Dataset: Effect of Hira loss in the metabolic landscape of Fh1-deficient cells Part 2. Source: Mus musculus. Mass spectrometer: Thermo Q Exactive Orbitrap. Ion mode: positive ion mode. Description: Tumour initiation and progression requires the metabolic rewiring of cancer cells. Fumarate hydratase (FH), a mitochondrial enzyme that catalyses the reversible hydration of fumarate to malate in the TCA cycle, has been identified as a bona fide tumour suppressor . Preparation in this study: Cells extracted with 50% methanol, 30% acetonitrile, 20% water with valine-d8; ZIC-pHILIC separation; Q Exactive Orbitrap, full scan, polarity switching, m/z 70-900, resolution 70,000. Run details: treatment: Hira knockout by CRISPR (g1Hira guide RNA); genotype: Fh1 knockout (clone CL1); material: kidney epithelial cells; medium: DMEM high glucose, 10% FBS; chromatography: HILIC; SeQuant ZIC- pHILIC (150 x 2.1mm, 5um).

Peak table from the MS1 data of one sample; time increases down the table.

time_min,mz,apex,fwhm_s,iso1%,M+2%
12.78,484.276,5.6e5,10,24,-
12.78,665.039,4.6e5,13,-,-
12.78,257.149,2.9e5,323,-,-
12.78,621.193,2.0e5,15,-,-
12.78,502.986,1.8e5,13,-,-
12.78,809.011,1.6e5,9,-,-
12.78,224.128,1.4e5,352,-,-
12.80,767.180,4.7e5,13,-,-
12.80,621.318,2.3e5,19,-,-
12.82,186.016,6.3e5,9,-,-
12.82,611.026,1.8e5,11,-,-
12.84,397.165,2.1e5,18,-,-
12.84,710.363,2.0e5,10,-,-
12.84,212.124,1.9e5,13,-,-
12.84,142.948,1.5e5,5,-,-
12.86,327.596,1.5e6,10,28,-
12.86,364.065,5.3e5,11,-,-
12.86,177.051,3.4e5,9,-,-
12.86,328.594,1.7e5,5,-,-
12.86,426.991,1.4e5,6,-,-
12.88,212.106,7.1e5,24,-,-
12.88,134.045,3.7e5,9,-,-
12.88,427.095,3.6e5,11,-,-
12.88,654.185,2.9e5,9,-,-
12.88,767.261,2.6e5,5,-,-
12.88,212.181,2.1e5,23,-,-
12.88,831.612,1.7e5,18,-,-
12.90,206.152,6.4e5,10,21,-
12.90,605.979,3.9e5,20,-,-
12.90,725.925,3.0e5,25,-,-
12.90,710.220,2.9e5,20,-,-
12.90,212.011,2.4e5,41,-,-
12.90,719.090,2.2e5,25,-,-
12.90,767.565,1.3e5,11,-,-
12.92,570.999,8.8e5,16,-,-
12.92,212.084,8.4e5,88,-,-
12.92,525.029,6.9e5,12,-,-
12.92,627.947,3.5e5,21,-,-
12.92,347.149,2.4e5,17,-,-
12.92,212.062,1.9e5,19,-,-
12.92,303.047,1.8e5,10,-,-
12.94,529.971,8.2e5,11,28,18
12.94,176.037,6.1e5,9,-,-
12.94,621.443,2.4e5,11,-,-
12.94,212.178,2.2e5,26,-,-
12.94,828.088,1.9e5,20,-,-
12.94,193.134,1.5e5,331,-,-
12.97,213.094,6.1e5,79,-,-
12.97,709.791,3.2e5,17,-,-
12.97,196.080,2.8e5,103,-,-
12.97,248.097,1.4e5,20,-,-
12.99,261.037,1.3e6,10,-,-
12.99,127.039,1.2e6,9,-,-
12.99,274.014,3.9e5,11,-,-
12.99,288.253,3.8e5,351,-,-
12.99,572.001,2.4e5,15,-,-
12.99,109.028,1.6e5,6,-,-
12.99,572.997,1.5e5,15,-,-
12.99,394.189,1.3e5,33,-,-
13.01,225.016,1.4e6,9,-,-
13.01,243.026,1.4e6,7,-,-
13.01,98.984,1.0e6,24,-,-
13.01,278.063,1.0e6,10,-,-
13.01,830.946,8.0e5,41,-,-
13.01,768.032,7.6e5,10,26,-
13.01,207.005,5.9e5,7,-,-
13.01,521.066,3.7e5,7,-,-
13.01,148.080,2.4e5,11,-,-
13.01,790.013,2.1e5,11,-,-
13.01,619.821,1.5e5,10,-,-
13.01,142.086,1.5e5,328,-,-
13.03,744.082,8.5e5,10,31,-
13.03,283.019,7.4e5,10,-,-
13.03,212.109,3.6e5,58,-,-
13.03,767.334,2.9e5,21,-,-
13.03,212.127,2.5e5,31,-,-
13.03,372.545,2.4e5,10,-,-
13.03,168.069,1.5e5,57,-,-
13.03,284.053,1.5e5,6,-,-
13.03,86.096,1.4e5,25,-,-
13.03,364.100,1.3e5,6,-,-
13.05,247.094,1.2e6,24,-,-
13.05,374.106,4.4e5,10,-,-
13.05,442.147,3.9e5,9,-,-
13.05,277.103,2.2e5,6,-,-
13.05,766.949,1.4e5,9,-,-
13.07,175.144,6.5e5,11,-,-
13.07,212.077,3.0e5,13,-,-
13.09,612.766,2.0e5,18,-,-
13.11,529.987,9.5e5,18,-,-
13.11,212.081,3.5e5,44,-,-
13.11,335.090,2.1e5,8,-,-
13.11,305.098,1.8e5,6,-,-
13.11,360.140,1.4e5,6,-,-
13.15,212.065,2.9e5,13,-,-
13.15,212.112,2.8e5,38,-,-
13.22,714.309,2.7e5,20,-,-
13.22,612.694,1.8e5,8,-,-
13.22,332.185,1.8e5,330,-,-
13.22,426.007,1.7e5,6,-,-
13.24,404.025,8.8e5,11,12,-
13.26,212.077,2.2e5,21,-,-
13.26,340.081,2.2e5,6,-,-
13.26,212.181,1.8e5,26,-,-
13.28,857.670,3.8e5,44,-,-
13.30,779.244,5.0e5,16,-,-
13.30,254.161,2.3e5,18,-,-
13.30,744.680,1.9e5,10,-,-
13.30,713.305,1.7e5,19,-,-
13.32,260.020,1.2e6,9,-,-
13.32,449.126,6.1e5,8,-,-
13.32,857.370,5.5e5,13,-,-
13.32,221.011,3.7e5,9,-,-
13.32,202.017,3.3e5,8,-,-
13.32,745.033,3.1e5,9,-,-
13.32,713.140,1.9e5,18,-,-
13.32,212.130,1.8e5,13,-,-
13.32,529.969,1.6e5,13,-,-
13.32,192.033,1.5e5,8,-,-
13.34,132.077,1.5e6,6,-,-
13.34,258.110,1.2e6,8,-,-
13.34,188.115,9.8e5,9,15,-
13.34,375.224,7.9e5,8,16,-
13.34,635.141,4.9e5,10,24,-
13.34,212.062,2.8e5,21,-,-
13.34,282.002,1.5e5,9,-,-
13.36,307.083,1.3e6,10,22,-
13.36,164.128,6.8e5,14,-,-
13.36,708.719,2.1e5,15,-,-
13.36,779.153,1.8e5,26,-,-
13.36,744.862,1.5e5,20,-,-
13.38,746.098,1.2e6,9,23,-
13.38,98.984,6.9e5,14,-,-
13.38,315.158,5.3e5,26,-,-
13.38,188.176,5.1e5,78,-,-
13.38,659.979,4.4e5,18,-,-
13.38,519.179,3.0e5,53,-,-
13.40,714.976,1.4e6,35,-,-
13.40,659.670,5.6e5,14,-,-
13.40,590.089,4.6e5,9,-,-
13.40,444.031,4.4e5,10,-,-
13.40,715.226,2.6e5,47,-,-
13.40,767.181,1.9e5,11,-,-
13.40,713.474,1.8e5,21,-,-
13.40,259.092,1.6e5,8,-,-
13.40,768.079,1.4e5,9,-,-
13.43,277.103,8.1e5,9,-,-
13.43,714.391,7.1e5,19,-,-
13.43,857.570,3.7e5,23,-,-
13.43,142.948,2.7e5,9,-,-
13.43,612.766,2.4e5,24,-,-
13.43,355.019,2.3e5,8,-,-
13.43,857.871,1.8e5,29,-,-
13.43,857.069,1.8e5,11,-,-
13.43,744.771,1.8e5,38,-,-
13.45,556.137,3.5e5,9,-,-
13.45,659.516,2.7e5,29,-,-
13.45,857.771,2.4e5,38,-,-
13.45,744.952,1.8e5,21,-,-
13.45,708.469,1.8e5,11,-,-
13.45,612.694,1.7e5,11,-,-
13.45,212.009,1.5e5,11,-,-
13.45,713.389,1.5e5,20,-,-
13.45,715.310,1.4e5,18,-,-
13.45,716.557,1.3e5,8,-,-
13.47,779.700,1.0e6,39,-,-
13.47,659.824,6.3e5,8,-,-
13.47,659.901,5.3e5,8,-,-
13.47,857.469,4.8e5,19,-,-
13.47,659.593,2.9e5,51,-,-
13.47,767.104,1.9e5,11,-,-
13.49,715.060,8.1e5,35,-,-
13.49,98.984,7.0e5,15,-,-
13.49,364.203,4.9e5,10,35,-
13.49,744.588,1.9e5,16,-,-
13.49,474.175,1.9e5,8,-,-
13.51,245.077,8.9e5,9,-,-
13.51,779.791,8.7e5,34,-,-
13.51,715.143,6.1e5,19,-,-
13.51,285.069,4.1e5,9,-,-
13.51,365.207,1.6e5,116,-,-
13.51,780.156,1.5e5,15,-,-
13.53,212.081,2.6e5,24,-,-
13.53,168.990,2.0e5,6,-,-
13.53,190.972,1.7e5,5,-,-
13.53,187.000,1.5e5,26,-,-
13.55,249.071,9.9e5,8,-,-
13.55,774.421,1.7e5,20,-,-
13.55,710.972,1.6e5,42,-,-
13.57,779.427,1.1e6,46,-,-
13.57,404.236,2.7e5,321,-,-
13.57,142.939,2.6e5,9,-,-
13.57,271.053,2.4e5,8,-,-
13.57,612.623,1.9e5,15,-,-
13.57,612.838,1.9e5,22,-,-
13.57,146.081,1.9e5,154,-,-
13.59,779.609,1.5e6,45,-,-
13.59,779.518,1.3e6,43,-,-
13.59,330.073,2.3e5,37,-,-
13.62,659.747,7.5e5,15,-,-
13.62,857.268,3.5e5,25,-,-
13.62,660.056,2.8e5,11,-,-
13.62,705.795,1.5e5,10,-,-
13.62,709.720,1.4e5,30,-,-
13.64,744.501,2.3e5,6,-,-
13.64,744.679,2.1e5,24,-,-
13.66,779.882,6.1e5,33,-,-
13.66,212.064,2.4e5,11,-,-
13.66,212.131,1.9e5,11,-,-
13.66,830.779,1.6e5,5,-,-
13.66,780.155,1.6e5,10,-,-
13.68,779.245,5.3e5,11,-,-
13.68,779.974,4.1e5,33,-,-
13.68,214.647,3.9e5,11,-,-
13.68,160.076,1.4e5,28,-,-
13.70,295.059,2.5e5,9,-,-
13.70,709.969,1.8e5,18,-,-
13.70,716.472,1.6e5,10,84,-
13.70,793.497,1.6e5,13,-,-
13.70,507.962,1.4e5,24,-,-
13.72,98.984,6.5e5,9,-,-
13.72,857.169,4.1e5,5,-,-
13.72,780.065,3.0e5,11,-,-
13.72,523.972,1.9e5,14,-,-
13.74,604.920,1.7e5,19,-,-
13.76,506.958,1.0e6,22,-,-
13.76,779.336,8.3e5,34,-,-
13.76,547.972,2.6e5,15,-,-
13.76,710.888,1.4e5,25,-,-
13.78,793.645,1.6e5,14,-,-
13.78,466.013,1.6e5,23,-,-
13.78,504.007,1.3e5,18,-,-
13.81,369.249,1.5e6,14,19,-
13.81,444.031,1.2e6,17,12,-
13.81,185.128,5.8e5,13,20,-
13.81,528.940,2.8e5,22,-,-
13.81,313.176,2.4e5,323,-,-
13.81,212.011,1.8e5,48,-,-
13.81,884.633,1.6e5,10,-,-
13.83,606.084,2.9e5,10,-,-
13.85,714.308,1.6e5,14,-,-
13.87,179.128,1.1e6,14,17,-
13.87,612.550,2.0e5,8,-,-
13.89,881.549,2.0e5,9,-,-
13.89,254.033,1.8e5,10,-,-
13.91,884.735,2.4e5,10,-,-
13.91,212.067,1.6e5,25,-,-
13.91,212.059,1.4e5,17,-,-
13.91,884.788,1.4e5,13,-,-
13.93,130.086,2.3e5,23,-,-
13.95,98.984,6.7e5,5,-,-
13.97,262.907,1.4e5,27,-,-
14.02,840.450,2.1e5,13,-,-
14.04,372.035,4.8e5,11,-,-
14.06,212.112,1.4e5,15,-,-
14.08,243.158,9.8e5,14,21,-
14.08,486.063,2.1e5,8,-,-
14.08,306.075,1.5e5,10,-,-
14.08,340.063,1.4e5,18,-,-
14.10,793.596,2.0e5,6,-,-
14.10,793.845,1.7e5,9,-,-
14.10,780.065,1.6e5,14,-,-
14.10,212.181,1.4e5,14,-,-
14.12,835.361,2.3e5,10,-,-
14.12,212.078,1.6e5,45,-,-
14.12,361.222,1.4e5,328,-,-
14.14,98.984,7.1e5,11,-,-
14.14,635.189,6.7e5,9,24,-
14.14,835.308,3.0e5,11,-,-
14.14,847.195,2.2e5,6,-,-
14.14,863.992,2.1e5,18,-,-
14.14,566.042,1.9e5,8,-,-
14.14,830.779,1.7e5,44,-,-
14.14,295.059,1.4e5,6,-,-
14.16,831.113,4.6e5,10,-,-
14.16,830.944,4.3e5,8,-,-
14.16,831.030,3.8e5,9,-,-
14.16,793.697,2.7e5,11,-,-
14.16,151.096,2.5e5,382,-,-
14.16,94.065,2.5e5,14,-,-
14.16,659.901,2.1e5,18,-,-
14.16,762.581,2.0e5,13,-,-
14.16,158.081,1.7e5,73,-,-
14.16,715.226,1.4e5,8,-,-
14.18,793.544,3.1e5,5,-,-
14.18,835.049,2.0e5,9,-,-
14.18,468.066,1.8e5,9,-,-
14.18,881.718,1.5e5,8,-,-
14.18,710.220,1.4e5,35,-,-
14.21,137.067,9.9e5,8,-,-
14.21,98.984,7.5e5,11,-,-
14.21,137.087,4.9e5,10,-,-
14.21,137.064,4.9e5,13,-,-
14.21,137.062,3.5e5,13,-,-
14.21,137.116,3.2e5,5,-,-
14.21,137.057,2.8e5,14,-,-
14.23,137.066,1.2e6,15,-,-
14.23,137.076,1.1e6,14,-,-
14.23,137.054,3.5e5,13,-,-
14.23,831.196,3.2e5,15,-,-
14.23,139.075,3.1e5,14,-,-
14.23,505.976,2.5e5,24,-,-
14.23,139.018,2.1e5,244,-,-
14.25,137.114,3.0e5,15,-,-
14.25,137.080,2.3e5,14,-,-
14.27,793.342,1.8e5,14,-,-
14.29,881.605,2.8e5,19,-,-
14.29,857.569,1.5e5,19,-,-
14.31,831.281,3.1e5,35,-,-
14.31,835.097,1.6e5,9,-,-
14.33,835.257,3.3e5,9,-,-
14.33,831.116,3.2e5,8,-,-
14.33,793.445,1.9e5,15,-,-
14.33,212.129,1.7e5,10,-,-
14.35,830.863,1.5e5,11,-,-
14.37,250.038,5.6e5,9,-,-
14.37,116.071,5.6e5,18,-,-
14.37,625.005,2.9e5,10,-,-
14.37,793.496,2.3e5,27,-,-
14.39,405.009,1.1e6,10,9,-
14.39,603.023,9.1e5,10,18,-
14.39,133.097,7.6e5,16,-,-
14.39,132.077,4.6e5,6,-,-
14.39,581.041,4.5e5,10,-,-
14.41,255.097,1.3e6,16,13,-
14.41,422.036,4.8e5,10,-,-
14.41,186.124,3.8e5,18,-,-
14.41,835.204,2.8e5,6,-,-
14.41,793.594,2.6e5,25,-,-
14.41,367.080,1.9e5,8,-,-
14.44,755.852,1.9e5,18,-,-
14.44,767.259,1.4e5,9,-,-
14.46,144.102,9.8e5,11,-,-
14.48,372.216,2.0e5,16,-,-
14.48,189.135,1.4e5,11,-,-
14.50,188.139,1.4e6,11,10,-
14.50,881.660,2.4e5,19,-,-
14.50,362.985,1.5e5,52,-,-
14.52,881.491,2.0e5,9,-,-
14.52,835.151,1.8e5,11,-,-
14.54,440.097,2.3e5,11,-,-
14.54,835.361,2.1e5,11,-,-
14.54,881.550,1.8e5,30,-,-
14.56,341.003,2.0e5,52,-,-
14.56,322.993,1.7e5,46,-,-
14.56,793.646,1.7e5,14,-,-
14.61,212.112,1.5e5,6,-,-
14.65,523.998,1.1e6,34,13,-
14.67,553.058,3.6e5,10,-,-
14.67,575.041,2.9e5,10,-,-
14.67,499.045,1.7e5,10,-,-
14.69,216.632,1.0e6,10,20,-
14.69,477.063,7.1e5,10,18,-
14.69,714.975,3.5e5,8,-,-
14.69,432.257,2.3e5,13,-,-
14.69,212.125,1.9e5,27,-,-
14.69,793.544,1.8e5,13,-,-
14.69,212.179,1.7e5,23,-,-
14.71,212.078,1.6e5,9,-,-
14.73,342.202,2.3e5,91,-,-
14.73,881.772,1.4e5,17,-,-
14.73,506.296,1.4e5,91,-,-
14.78,545.981,2.2e5,37,-,-
14.82,618.323,1.4e5,17,-,-
14.84,881.549,1.5e5,8,-,-
15.01,142.948,5.3e5,60,-,-
15.01,830.859,1.8e5,20,-,-
15.01,425.214,1.4e5,48,-,-
15.05,262.907,2.6e5,28,-,-
15.05,164.930,1.9e5,28,-,-
15.09,130.086,1.0e6,4,-,-
15.09,714.643,2.5e5,10,-,-
15.12,325.161,1.5e5,15,-,-
15.14,315.158,8.4e5,69,16,-
15.14,382.200,2.6e5,27,-,-
15.16,270.148,2.5e5,81,-,-
15.16,212.058,1.5e5,15,-,-
15.18,779.517,1.6e5,8,-,-
15.20,212.126,2.8e5,10,-,-
15.20,103.131,1.5e5,338,-,-
15.22,129.102,1.1e6,11,-,-
15.22,98.984,7.3e5,32,-,-
15.22,188.139,2.9e5,13,-,-
15.22,618.198,2.7e5,10,-,-
15.22,714.475,1.8e5,15,169,-
15.22,387.030,1.7e5,22,-,-
15.22,705.940,1.5e5,15,-,-
15.22,706.368,1.3e5,24,-,-
15.24,129.139,4.4e5,14,-,-
15.24,203.223,2.8e5,11,-,-
15.24,212.181,1.7e5,47,-,-
15.24,168.069,1.5e5,16,-,-
15.24,569.288,1.4e5,13,-,-
15.24,230.635,1.4e5,13,-,-
15.24,511.154,1.4e5,8,-,-
15.26,403.232,9.6e5,322,-,-
15.26,340.190,6.7e5,13,21,-
15.26,212.087,6.3e5,38,-,-
15.26,157.170,5.4e5,234,-,-
15.26,293.218,4.9e5,9,-,-
